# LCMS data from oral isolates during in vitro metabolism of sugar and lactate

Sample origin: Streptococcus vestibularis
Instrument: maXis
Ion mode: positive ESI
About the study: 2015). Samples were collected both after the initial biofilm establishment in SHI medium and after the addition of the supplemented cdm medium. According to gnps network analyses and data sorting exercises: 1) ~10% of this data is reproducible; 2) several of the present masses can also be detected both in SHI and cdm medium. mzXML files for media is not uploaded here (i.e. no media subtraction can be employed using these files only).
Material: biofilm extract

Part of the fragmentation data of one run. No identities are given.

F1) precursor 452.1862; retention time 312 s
# Peak m/z | height
120.047 | 7
148.043 | 8
150.104 | 6
169.080 | 10
206.054 | 7
207.098 | 8
218.088 | 6
225.071 | 10
253.073 | 6
269.111 | 6
289.138 | 7
291.062 | 8
294.106 | 6
306.138 | 6
314.382 | 6
321.130 | 6
339.096 | 15
339.187 | 7
340.099 | 8
347.172 | 7
353.101 | 6
363.904 | 10
370.175 | 6
381.650 | 8
387.109 | 6
395.407 | 6
399.199 | 7
405.231 | 6
411.887 | 6
416.513 | 6
427.506 | 7
431.734 | 7
437.464 | 6
440.052 | 6
450.202 | 7
452.182 | 100

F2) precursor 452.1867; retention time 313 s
# Peak m/z | height
132.988 | 5
159.912 | 4
178.099 | 4
189.037 | 4
199.083 | 5
224.036 | 5
239.091 | 5
244.129 | 5
251.134 | 7
264.107 | 5
271.106 | 5
271.195 | 4
303.102 | 5
315.237 | 4
318.075 | 5
337.667 | 5
339.092 | 12
341.228 | 5
346.087 | 4
348.046 | 5
359.249 | 8
365.972 | 4
368.913 | 4
372.092 | 6
385.115 | 6
407.167 | 4
408.051 | 5
408.856 | 4
411.972 | 5
429.239 | 5
435.032 | 4
441.168 | 4
441.226 | 4
448.029 | 4
450.682 | 4
452.181 | 100

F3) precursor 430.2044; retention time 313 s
# Peak m/z | height
116.072 | 11
130.049 | 11
156.951 | 9
162.974 | 13
166.045 | 10
174.056 | 33
183.103 | 12
192.081 | 9
198.059 | 12
202.056 | 11
208.969 | 9
214.046 | 9
215.805 | 10
223.087 | 9
229.155 | 100
230.156 | 20
271.113 | 32
272.108 | 12
275.121 | 9
289.059 | 10
294.078 | 9
295.131 | 12
299.106 | 44
300.110 | 10
301.105 | 15
307.113 | 9
311.102 | 10
328.140 | 9
335.145 | 9
342.247 | 10
353.834 | 9
369.081 | 13
386.068 | 11
406.678 | 11
428.178 | 17
430.203 | 9

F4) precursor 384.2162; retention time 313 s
# Peak m/z | height
128.106 | 15
137.091 | 15
139.053 | 29
140.035 | 15
148.058 | 17
151.120 | 17
161.955 | 15
204.975 | 18
207.108 | 43
215.139 | 45
221.026 | 15
225.098 | 15
234.970 | 17
235.102 | 24
239.137 | 38
263.073 | 17
264.961 | 16
267.133 | 100
269.124 | 14
281.253 | 15
292.906 | 16
313.200 | 27
314.215 | 22
321.182 | 14
323.230 | 16
329.013 | 15
331.213 | 19
338.198 | 18
341.025 | 14
343.201 | 14
351.017 | 14
359.249 | 20
362.281 | 16
366.202 | 32
370.041 | 18
377.962 | 14

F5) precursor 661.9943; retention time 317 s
# Peak m/z | height
176.972 | 10
203.122 | 12
219.127 | 10
228.009 | 10
420.413 | 14
451.008 | 12
453.174 | 12
471.194 | 13
475.177 | 10
489.068 | 10
491.275 | 10
502.075 | 13
517.999 | 9
527.120 | 14
535.925 | 12
538.018 | 9
539.996 | 10
542.668 | 12
560.819 | 11
561.012 | 13
567.626 | 14
575.978 | 12
579.211 | 11
579.455 | 10
589.506 | 12
599.190 | 10
602.014 | 15
602.141 | 11
620.167 | 10
622.027 | 11
641.006 | 10
642.013 | 15
658.221 | 12
659.917 | 14
659.985 | 100
660.278 | 11

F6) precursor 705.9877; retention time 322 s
# Peak m/z | height
183.148 | 10
213.129 | 9
249.015 | 8
255.100 | 8
302.039 | 10
318.201 | 7
350.059 | 10
353.965 | 8
378.155 | 8
395.684 | 8
410.378 | 9
428.218 | 8
464.565 | 7
475.177 | 8
477.988 | 7
496.414 | 9
509.941 | 7
527.152 | 7
536.095 | 9
543.154 | 8
562.031 | 10
582.011 | 11
588.844 | 8
602.019 | 12
610.029 | 10
616.134 | 7
622.032 | 8
625.013 | 7
626.512 | 8
644.007 | 100
644.108 | 13
645.011 | 30
648.348 | 8
657.272 | 9
677.994 | 11
688.231 | 7

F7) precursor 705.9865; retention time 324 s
# Peak m/z | height
183.143 | 10
184.068 | 10
226.959 | 9
257.969 | 9
263.141 | 10
288.082 | 14
294.256 | 10
313.053 | 10
320.043 | 13
323.098 | 10
343.109 | 10
405.134 | 10
443.973 | 11
448.172 | 9
481.938 | 14
482.174 | 10
483.530 | 13
491.262 | 11
499.199 | 9
511.533 | 9
517.994 | 9
547.034 | 9
555.299 | 10
571.383 | 10
577.273 | 12
602.018 | 18
602.064 | 11
611.948 | 10
614.239 | 9
627.374 | 10
644.013 | 100
645.011 | 47
663.952 | 9
666.000 | 13
675.085 | 12
705.987 | 19

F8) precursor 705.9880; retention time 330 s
# Peak m/z | height
183.153 | 15
307.033 | 10
309.171 | 15
327.077 | 10
333.170 | 10
350.063 | 11
374.403 | 15
386.049 | 10
390.126 | 10
393.182 | 12
455.231 | 10
469.265 | 14
473.993 | 14
494.050 | 13
524.510 | 12
526.599 | 12
528.894 | 13
530.131 | 10
539.987 | 10
555.834 | 10
560.626 | 13
565.712 | 13
581.762 | 13
587.194 | 10
588.308 | 13
604.164 | 11
608.953 | 14
644.012 | 100
645.014 | 39
646.006 | 12
646.065 | 15
655.008 | 10
666.036 | 10
686.248 | 11
697.760 | 11
705.978 | 34

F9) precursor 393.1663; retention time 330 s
# Peak m/z | height
105.066 | 44
149.018 | 100
198.090 | 57
216.077 | 50
227.135 | 45
233.061 | 53
233.192 | 54
254.052 | 47
272.980 | 52
279.071 | 52
295.202 | 54
309.147 | 46
340.001 | 51
347.884 | 48
351.004 | 91
351.942 | 48
353.789 | 53
360.013 | 61
360.091 | 48
369.018 | 47
373.233 | 46
374.003 | 45
386.174 | 46
391.164 | 47

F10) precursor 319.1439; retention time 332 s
# Peak m/z | height
94.069 | 5
96.085 | 4
108.056 | 13
109.992 | 4
110.069 | 6
130.067 | 4
132.001 | 4
135.068 | 4
136.051 | 4
146.035 | 18
146.062 | 5
147.040 | 12
158.010 | 4
161.062 | 4
163.062 | 4
164.067 | 7
171.120 | 4
176.118 | 4
194.077 | 4
199.176 | 4
214.101 | 7
224.097 | 4
231.124 | 14
232.030 | 4
233.139 | 6
236.131 | 4
256.105 | 4
259.125 | 5
261.040 | 5
273.145 | 5
276.193 | 5
277.132 | 23
280.026 | 4
296.250 | 4
317.258 | 4
319.140 | 100

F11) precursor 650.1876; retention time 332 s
# Peak m/z | height
136.081 | 15
157.081 | 13
180.072 | 13
233.110 | 17
235.963 | 13
238.184 | 13
250.183 | 13
318.979 | 15
345.961 | 15
394.130 | 14
423.278 | 13
441.900 | 15
455.108 | 14
465.234 | 13
472.127 | 22
491.814 | 12
500.127 | 21
513.213 | 12
517.836 | 13
518.137 | 38
519.142 | 20
520.302 | 14
531.152 | 40
532.150 | 26
546.135 | 17
557.153 | 13
564.156 | 14
567.503 | 15
577.138 | 12
589.165 | 13
592.164 | 19
620.180 | 19
622.023 | 25
647.333 | 15
648.173 | 27
650.183 | 100

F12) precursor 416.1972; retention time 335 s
# Peak m/z | height
107.050 | 51
116.073 | 58
146.035 | 49
152.075 | 55
152.953 | 55
192.056 | 50
193.141 | 51
209.038 | 66
210.072 | 60
212.130 | 44
217.070 | 50
222.089 | 48
231.121 | 100
232.130 | 53
234.156 | 66
237.025 | 47
242.107 | 49
254.109 | 47
257.991 | 56
273.140 | 53
273.191 | 47
273.912 | 51
274.133 | 45
295.079 | 47
297.721 | 50
306.054 | 47
328.093 | 45
332.215 | 45
337.938 | 48
356.940 | 55
357.132 | 68
367.096 | 45
369.169 | 54
375.903 | 49
384.990 | 56
414.268 | 71

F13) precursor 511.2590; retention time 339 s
# Peak m/z | height
107.073 | 8
130.066 | 17
136.081 | 8
204.938 | 8
208.075 | 9
220.133 | 7
227.117 | 100
228.121 | 21
229.152 | 20
239.239 | 8
251.126 | 7
252.073 | 7
255.112 | 36
255.151 | 13
256.123 | 16
283.107 | 43
284.108 | 24
285.117 | 8
292.174 | 7
303.137 | 9
343.072 | 8
359.230 | 12
380.158 | 22
381.156 | 8
383.137 | 8
413.893 | 8
424.914 | 8
425.394 | 11
437.189 | 9
438.267 | 8
456.017 | 8
463.039 | 9
486.194 | 8
493.255 | 8
507.889 | 9
509.137 | 8

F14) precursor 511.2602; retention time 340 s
# Peak m/z | height
122.055 | 8
130.064 | 26
132.097 | 8
142.063 | 8
158.065 | 9
176.070 | 10
204.087 | 8
227.117 | 100
228.124 | 17
229.155 | 21
255.111 | 99
256.114 | 19
257.118 | 13
260.041 | 9
261.079 | 10
268.009 | 10
273.148 | 9
283.106 | 33
285.111 | 8
305.153 | 8
356.876 | 9
357.196 | 9
376.860 | 9
380.161 | 16
381.165 | 17
383.235 | 8
414.063 | 8
422.206 | 9
426.897 | 8
434.219 | 8
446.896 | 9
448.180 | 8
461.037 | 10
479.255 | 8
480.022 | 9
493.245 | 8

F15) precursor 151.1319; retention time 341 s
# Peak m/z | height
88.012 | 4
88.965 | 4
91.053 | 3
92.047 | 4
93.066 | 5
106.064 | 5
107.071 | 3
117.068 | 3
119.076 | 3
120.079 | 13
121.085 | 5
122.064 | 4
122.094 | 4
128.964 | 5
129.102 | 2
132.001 | 2
132.088 | 4
133.091 | 3
134.097 | 35
134.909 | 3
135.002 | 3
135.103 | 100
136.107 | 15
137.980 | 4
148.109 | 6
151.130 | 14

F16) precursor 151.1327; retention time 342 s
# Peak m/z | height
94.075 | 4
107.069 | 4
118.062 | 3
120.081 | 2
121.096 | 4
122.092 | 4
125.075 | 3
128.048 | 4
134.096 | 30
134.895 | 3
134.942 | 3
135.104 | 100
136.106 | 10
136.867 | 2
137.112 | 3
148.109 | 2
151.129 | 21

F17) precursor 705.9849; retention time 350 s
# Peak m/z | height
195.113 | 9
200.146 | 10
220.949 | 11
241.099 | 10
278.998 | 10
350.890 | 10
373.141 | 9
386.154 | 10
393.885 | 10
417.997 | 10
453.128 | 10
460.153 | 11
467.491 | 10
512.263 | 9
536.192 | 11
541.125 | 12
554.250 | 10
558.016 | 10
563.816 | 10
568.148 | 11
589.148 | 10
597.555 | 13
617.146 | 9
618.186 | 15
618.637 | 10
621.665 | 11
622.026 | 23
623.960 | 11
624.168 | 10
644.009 | 100
645.007 | 15
664.150 | 13
664.181 | 19
665.168 | 12
677.104 | 9
683.332 | 10

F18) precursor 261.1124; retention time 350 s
# Peak m/z | height
101.946 | 6
120.051 | 7
131.088 | 6
132.970 | 8
134.942 | 5
147.055 | 10
160.040 | 4
168.966 | 4
172.051 | 8
174.995 | 5
178.958 | 4
179.968 | 6
181.043 | 8
182.118 | 4
182.982 | 6
184.909 | 5
195.085 | 5
197.120 | 5
198.909 | 5
201.051 | 3
216.959 | 4
219.033 | 5
219.114 | 7
220.931 | 4
232.093 | 5
236.960 | 5
238.031 | 5
238.941 | 6
241.117 | 6
243.087 | 4
244.921 | 4
246.112 | 6
254.960 | 4
256.950 | 4
258.189 | 5
261.109 | 100

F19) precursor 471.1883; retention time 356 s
# Peak m/z | height
127.086 | 9
144.101 | 10
153.076 | 10
155.117 | 11
177.070 | 9
195.065 | 10
224.092 | 12
249.106 | 14
250.093 | 13
261.896 | 11
270.023 | 10
278.144 | 14
281.095 | 19
282.107 | 9
291.090 | 11
315.831 | 12
328.154 | 11
331.244 | 11
333.112 | 10
341.084 | 10
361.160 | 11
380.120 | 10
385.138 | 12
387.132 | 10
388.441 | 11
389.089 | 9
390.098 | 13
402.103 | 11
403.042 | 11
404.293 | 15
424.171 | 14
440.520 | 11
443.147 | 10
443.704 | 10
461.221 | 11
471.182 | 100

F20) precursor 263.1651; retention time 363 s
# Peak m/z | height
109.028 | 62
137.046 | 69
145.018 | 81
161.092 | 49
162.979 | 37
166.083 | 72
172.019 | 55
173.012 | 62
174.987 | 52
179.964 | 76
180.035 | 90
180.979 | 28
183.030 | 63
187.960 | 66
189.127 | 85
203.034 | 66
207.078 | 49
208.912 | 67
209.096 | 63
212.059 | 78
217.061 | 85
222.006 | 44
222.077 | 83
222.110 | 45
223.096 | 73
225.163 | 47
236.100 | 62
238.123 | 37
245.117 | 48
245.173 | 43
260.956 | 71
261.116 | 92
261.130 | 100
261.169 | 33

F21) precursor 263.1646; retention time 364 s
# Peak m/z | height
98.984 | 14
105.032 | 15
116.928 | 13
124.108 | 11
124.986 | 17
135.043 | 11
139.036 | 15
154.908 | 10
156.033 | 10
158.028 | 13
160.013 | 14
173.070 | 11
174.048 | 12
175.917 | 12
176.036 | 12
178.011 | 16
180.976 | 9
188.113 | 12
190.996 | 10
197.976 | 10
198.957 | 13
206.085 | 14
207.020 | 15
220.109 | 10
220.931 | 14
222.125 | 18
225.092 | 11
232.042 | 17
235.117 | 16
239.957 | 11
240.111 | 13
250.014 | 12
251.048 | 11
257.241 | 13
261.128 | 24
263.163 | 100

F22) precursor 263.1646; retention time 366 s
# Peak m/z | height
101.950 | 8
102.055 | 8
103.050 | 7
109.961 | 8
121.109 | 6
129.072 | 7
130.067 | 8
133.089 | 7
134.958 | 6
150.897 | 6
154.988 | 8
162.979 | 9
171.081 | 8
172.887 | 7
174.989 | 9
182.089 | 9
184.974 | 10
190.924 | 16
191.064 | 7
193.006 | 7
193.989 | 8
200.921 | 6
202.020 | 10
204.030 | 6
211.118 | 6
221.920 | 6
223.952 | 6
225.056 | 7
241.096 | 8
243.966 | 7
244.130 | 7
244.918 | 6
247.134 | 7
254.967 | 8
261.116 | 8
263.161 | 100

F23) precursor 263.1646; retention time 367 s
# Peak m/z | height
101.946 | 15
101.950 | 9
107.050 | 9
128.982 | 8
141.959 | 11
143.004 | 10
146.934 | 11
146.993 | 12
147.021 | 12
153.010 | 12
153.892 | 9
182.906 | 8
186.055 | 13
192.073 | 11
198.960 | 8
202.912 | 10
205.069 | 8
220.044 | 10
223.102 | 10
223.908 | 10
223.949 | 10
224.939 | 10
225.008 | 9
225.068 | 10
227.043 | 9
227.856 | 8
234.120 | 11
235.083 | 11
238.944 | 8
240.095 | 15
240.997 | 10
243.046 | 11
245.226 | 10
261.122 | 9
261.220 | 10
263.162 | 100

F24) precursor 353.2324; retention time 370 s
# Peak m/z | height
103.057 | 6
105.068 | 7
139.111 | 6
160.048 | 5
160.951 | 6
166.083 | 8
182.070 | 6
184.095 | 7
187.072 | 6
190.078 | 7
201.943 | 6
219.086 | 8
230.970 | 6
249.100 | 6
261.223 | 7
266.961 | 6
271.090 | 7
279.071 | 5
285.181 | 7
289.245 | 5
295.202 | 7
298.119 | 7
303.185 | 6
307.117 | 6
311.071 | 6
311.186 | 6
312.177 | 6
313.906 | 6
319.157 | 9
329.041 | 6
331.121 | 11
333.144 | 6
349.099 | 7
351.212 | 6
353.230 | 100

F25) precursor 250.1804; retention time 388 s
# Peak m/z | height
117.016 | 100
130.060 | 68
130.931 | 35
148.097 | 74
161.044 | 68
166.946 | 85
166.964 | 48
177.128 | 88
186.947 | 54
187.118 | 71
188.031 | 64
189.086 | 64
190.081 | 62
192.056 | 68
193.047 | 67
193.152 | 71
205.118 | 77
206.051 | 64
207.169 | 55
209.052 | 81
210.939 | 48
216.973 | 49
227.093 | 48
229.074 | 65
238.091 | 74
242.107 | 91
243.071 | 54
246.924 | 71
248.008 | 42

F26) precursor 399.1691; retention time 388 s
# Peak m/z | height
119.952 | 23
120.045 | 13
123.055 | 17
124.086 | 12
176.023 | 15
185.071 | 62
196.059 | 14
210.020 | 15
211.946 | 13
213.064 | 14
228.978 | 23
263.945 | 14
264.945 | 15
266.127 | 100
267.131 | 22
271.939 | 13
294.124 | 35
310.102 | 13
311.127 | 13
317.988 | 13
331.215 | 14
332.937 | 15
336.984 | 17
349.121 | 15
350.983 | 14
357.988 | 18
358.992 | 14
359.992 | 14
368.000 | 15
369.008 | 15
378.005 | 21
378.957 | 14
387.008 | 15
396.333 | 13
396.738 | 16
399.171 | 19

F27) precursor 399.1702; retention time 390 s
# Peak m/z | height
124.037 | 13
167.062 | 21
168.064 | 13
173.083 | 11
195.052 | 14
213.062 | 12
214.066 | 11
225.967 | 11
243.941 | 12
264.948 | 11
266.126 | 100
266.168 | 12
267.130 | 15
267.191 | 13
272.028 | 13
276.216 | 15
280.932 | 12
294.128 | 16
321.122 | 15
336.936 | 15
338.088 | 16
349.985 | 15
357.988 | 24
358.996 | 12
362.049 | 13
368.001 | 35
368.993 | 14
369.019 | 22
373.956 | 17
376.095 | 14
377.011 | 12
377.998 | 13
378.039 | 14
378.998 | 19
380.124 | 11
385.091 | 13

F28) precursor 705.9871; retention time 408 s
# Peak m/z | height
115.078 | 13
174.135 | 11
177.080 | 11
196.090 | 13
285.123 | 18
287.097 | 12
293.127 | 10
353.172 | 10
366.136 | 11
432.901 | 10
471.890 | 10
480.183 | 12
518.143 | 11
529.128 | 13
540.001 | 10
553.210 | 10
557.572 | 10
561.177 | 12
567.659 | 11
568.347 | 11
591.190 | 10
599.088 | 15
602.019 | 16
616.219 | 10
618.191 | 11
632.173 | 20
633.160 | 11
634.172 | 15
644.009 | 100
645.001 | 20
645.155 | 11
658.707 | 10
663.158 | 11
691.149 | 11
702.185 | 11
704.196 | 29

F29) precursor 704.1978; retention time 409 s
# Peak m/z | height
166.055 | 12
235.108 | 9
300.123 | 12
332.135 | 9
355.202 | 9
361.187 | 10
362.156 | 11
379.197 | 10
379.953 | 10
414.189 | 9
418.147 | 10
434.347 | 9
449.045 | 13
463.185 | 10
474.162 | 9
479.177 | 13
528.016 | 10
563.533 | 9
567.218 | 14
573.157 | 23
578.167 | 11
578.828 | 12
581.248 | 9
609.518 | 10
612.430 | 10
614.155 | 9
623.010 | 10
631.193 | 10
632.159 | 18
632.196 | 19
633.160 | 14
636.003 | 12
644.009 | 100
645.020 | 13
686.212 | 11
702.173 | 10

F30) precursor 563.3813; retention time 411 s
# Peak m/z | height
107.085 | 16
137.044 | 16
155.087 | 16
166.084 | 11
198.079 | 11
206.045 | 13
209.096 | 14
230.912 | 11
318.873 | 13
321.255 | 15
327.138 | 11
327.963 | 15
335.791 | 12
353.146 | 12
360.200 | 12
372.945 | 16
375.772 | 14
390.669 | 12
417.346 | 11
423.025 | 14
436.141 | 12
448.138 | 12
449.167 | 14
457.263 | 11
458.959 | 17
459.940 | 11
462.924 | 13
463.489 | 15
471.186 | 12
487.916 | 15
500.124 | 11
501.991 | 12
502.678 | 16
553.655 | 15
561.274 | 11
563.377 | 100

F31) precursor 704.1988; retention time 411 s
# Peak m/z | height
200.073 | 10
220.931 | 12
269.128 | 9
292.164 | 9
297.124 | 9
340.923 | 10
388.120 | 12
411.092 | 9
417.098 | 11
456.965 | 12
466.188 | 11
480.249 | 10
513.137 | 9
529.092 | 9
553.224 | 10
589.192 | 9
593.092 | 10
593.141 | 9
600.887 | 12
617.165 | 16
619.969 | 9
620.167 | 10
621.149 | 10
630.176 | 10
632.176 | 31
633.125 | 9
633.183 | 17
634.172 | 11
643.119 | 10
644.011 | 100
645.010 | 21
645.075 | 9
661.176 | 9
664.204 | 11
676.736 | 9
701.857 | 9

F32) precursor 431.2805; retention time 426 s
# Peak m/z | height
109.067 | 97
138.989 | 100
148.986 | 65
162.974 | 72
173.086 | 68
174.127 | 78
181.099 | 57
236.067 | 68
240.077 | 77
247.923 | 74
249.930 | 78
274.891 | 77
286.056 | 71
287.212 | 75
293.891 | 66
296.891 | 66
316.153 | 68
317.194 | 69
318.855 | 62
321.076 | 57
341.210 | 63
343.139 | 66
362.432 | 92
386.205 | 86
390.028 | 85
390.736 | 63
395.237 | 66
395.292 | 57
402.686 | 72
411.213 | 62
414.153 | 75
414.300 | 78
422.898 | 62
427.276 | 74
428.424 | 75
429.228 | 65

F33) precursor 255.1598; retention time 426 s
# Peak m/z | height
123.973 | 11
129.981 | 6
131.001 | 11
142.909 | 10
160.030 | 14
167.139 | 8
167.917 | 6
171.998 | 14
177.004 | 11
181.000 | 10
181.083 | 11
183.913 | 16
185.193 | 9
189.166 | 13
192.890 | 10
193.122 | 14
197.106 | 19
199.094 | 13
206.946 | 21
207.958 | 14
224.978 | 17
230.964 | 12
232.970 | 15
234.062 | 11
235.969 | 11
239.242 | 8
245.027 | 13
253.095 | 11
253.143 | 12
253.168 | 8
253.206 | 9
255.157 | 100

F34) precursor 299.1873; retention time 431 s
# Peak m/z | height
97.967 | 8
106.005 | 6
133.025 | 5
160.119 | 7
161.132 | 5
166.137 | 5
185.903 | 7
187.017 | 5
189.015 | 6
193.989 | 8
222.944 | 7
225.101 | 5
226.968 | 5
229.183 | 5
230.172 | 6
231.163 | 7
235.877 | 5
239.088 | 6
241.986 | 7
247.813 | 6
248.001 | 7
248.943 | 9
250.937 | 8
252.934 | 5
257.248 | 23
258.249 | 5
261.931 | 7
268.123 | 7
269.043 | 7
272.954 | 9
275.256 | 6
279.134 | 5
279.224 | 5
282.084 | 6
283.192 | 6
299.183 | 100

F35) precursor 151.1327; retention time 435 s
# Peak m/z | height
107.070 | 3
110.973 | 2
117.050 | 2
117.070 | 2
118.065 | 3
120.081 | 17
121.090 | 3
121.982 | 3
122.066 | 4
122.095 | 3
132.001 | 3
132.076 | 3
133.087 | 6
134.096 | 41
135.104 | 100
135.144 | 2
135.856 | 2
136.104 | 11
137.110 | 2
138.113 | 2
139.057 | 3
148.113 | 7
151.130 | 41

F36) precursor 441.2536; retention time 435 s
# Peak m/z | height
144.081 | 10
155.082 | 12
158.083 | 12
169.075 | 28
170.078 | 19
171.089 | 10
175.104 | 12
179.088 | 11
181.099 | 12
181.118 | 12
183.092 | 39
195.157 | 15
196.104 | 12
223.081 | 10
239.153 | 10
240.151 | 10
249.125 | 13
249.923 | 12
258.007 | 11
267.149 | 11
270.180 | 10
275.921 | 10
283.165 | 11
288.931 | 10
294.116 | 10
298.174 | 100
299.180 | 23
301.130 | 11
302.146 | 10
370.080 | 12
370.965 | 11
374.045 | 10
396.092 | 14
396.742 | 10
400.114 | 11
424.221 | 12

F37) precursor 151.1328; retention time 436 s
# Peak m/z | height
95.072 | 2
106.064 | 2
107.073 | 3
108.903 | 1
117.070 | 2
118.060 | 2
119.068 | 2
120.082 | 10
121.089 | 1
122.020 | 2
122.098 | 3
128.021 | 2
128.984 | 2
132.004 | 4
132.072 | 2
133.089 | 2
134.096 | 30
134.161 | 2
134.936 | 1
135.105 | 100
135.930 | 1
136.106 | 17
136.142 | 1
137.114 | 2
140.972 | 2
148.938 | 2
149.023 | 1
149.120 | 2
151.130 | 24

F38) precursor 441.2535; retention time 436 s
# Peak m/z | height
155.077 | 10
161.977 | 10
162.091 | 9
163.007 | 10
169.079 | 18
170.080 | 18
175.108 | 11
181.096 | 22
186.998 | 13
189.062 | 10
199.108 | 11
200.157 | 14
221.820 | 10
232.108 | 10
235.065 | 9
243.987 | 11
246.190 | 10
258.225 | 9
260.092 | 11
297.165 | 10
298.174 | 100
299.182 | 42
312.121 | 10
320.068 | 10
333.243 | 9
335.083 | 13
359.241 | 9
377.084 | 11
382.436 | 10
385.947 | 10
392.393 | 14
411.137 | 11
416.152 | 10
417.090 | 10
418.151 | 10
421.197 | 12

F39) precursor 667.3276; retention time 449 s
# Peak m/z | height
135.120 | 10
149.026 | 10
185.066 | 12
195.066 | 15
264.113 | 100
265.119 | 39
266.148 | 12
267.075 | 10
292.106 | 78
293.108 | 28
294.118 | 10
333.206 | 12
359.943 | 11
375.097 | 11
389.026 | 12
402.143 | 13
408.216 | 11
439.260 | 10
471.065 | 12
487.542 | 13
514.856 | 13
546.132 | 10
551.708 | 10
572.011 | 14
583.741 | 11
585.142 | 12
613.953 | 12
622.007 | 11
622.062 | 15
623.020 | 13
627.384 | 11
635.506 | 11
641.641 | 10
648.901 | 13
654.718 | 15
664.194 | 18

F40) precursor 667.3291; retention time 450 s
# Peak m/z | height
107.967 | 15
147.069 | 15
167.054 | 11
195.049 | 12
213.068 | 18
243.947 | 10
264.113 | 57
265.118 | 9
272.074 | 10
291.195 | 9
292.108 | 100
293.111 | 25
332.901 | 15
371.962 | 10
487.178 | 11
491.329 | 10
508.796 | 10
510.678 | 20
522.743 | 11
534.903 | 14
555.140 | 11
556.168 | 12
561.121 | 9
563.438 | 10
590.198 | 11
592.157 | 10
603.163 | 15
612.155 | 13
620.103 | 10
630.319 | 10
633.235 | 17
635.152 | 9
663.517 | 15
664.178 | 13
664.235 | 11
665.197 | 11
